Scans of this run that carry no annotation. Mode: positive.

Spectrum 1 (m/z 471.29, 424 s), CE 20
313.28 / 100; 393.25 / 89; 155.02 / 50; 314.28 / 21; 394.25 / 20; 469.32 / 16; 239.24 / 14

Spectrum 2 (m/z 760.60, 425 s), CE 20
758.58 / 100; 184.08 / 87; 760.59 / 45; 518.33 / 28

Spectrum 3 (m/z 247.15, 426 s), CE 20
188.08 / 100; 113.04 / 96; 146.06 / 93; 144.08 / 36

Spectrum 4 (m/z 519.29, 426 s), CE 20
104.11 / 100; 184.08 / 100; 86.10 / 7; 504.35 / 7; 502.34 / 5; 185.08 / 5; 105.11 / 4; 287.24 / 4

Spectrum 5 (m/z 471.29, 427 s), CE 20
393.25 / 100; 313.28 / 91; 155.02 / 47; 314.28 / 28; 394.25 / 24; 98.99 / 14; 239.24 / 13; 469.32 / 9; 173.03 / 9

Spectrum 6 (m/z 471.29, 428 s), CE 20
393.25 / 100; 313.28 / 100; 155.02 / 49; 394.25 / 22; 314.28 / 19; 239.24 / 12; 98.99 / 9; 469.32 / 7

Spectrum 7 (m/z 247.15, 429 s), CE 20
188.08 / 100; 146.07 / 81; 118.07 / 24; 144.09 / 21; 113.04 / 20; 115.05 / 17; 189.08 / 14; 133.05 / 12; 97.03 / 11

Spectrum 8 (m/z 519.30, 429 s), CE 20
184.08 / 100; 104.11 / 88; 504.35 / 6; 86.10 / 6; 287.24 / 5; 361.28 / 5; 98.99 / 5; 502.34 / 4; 173.03 / 4

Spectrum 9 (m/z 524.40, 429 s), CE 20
524.38 / 100; 184.08 / 72; 104.11 / 61; 522.36 / 25; 506.37 / 5; 185.08 / 5; 105.11 / 3

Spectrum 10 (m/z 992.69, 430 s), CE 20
992.68 / 100; 496.35 / 27; 497.35 / 7

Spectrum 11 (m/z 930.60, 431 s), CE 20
496.35 / 100; 497.35 / 30; 524.38 / 17; 520.34 / 7; 522.36 / 6; 498.36 / 5

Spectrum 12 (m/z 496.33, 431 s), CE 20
496.35 / 100; 184.08 / 91; 104.11 / 70; 478.34 / 7; 185.08 / 5; 86.10 / 4

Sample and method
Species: Homo sapiens
Mass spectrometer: Bruker Impact II QqTOF
This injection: material: serum; clinical group: compensated NAFLD-related cirrhosis; method: HILIC; SeQuant ZIC-pHILIC Column; Bruker Impact II QqTOF; chromatography: HILIC; SeQuant ZIC-pHILIC Column
Title: Cirrhosis-related metabolomics study
Repository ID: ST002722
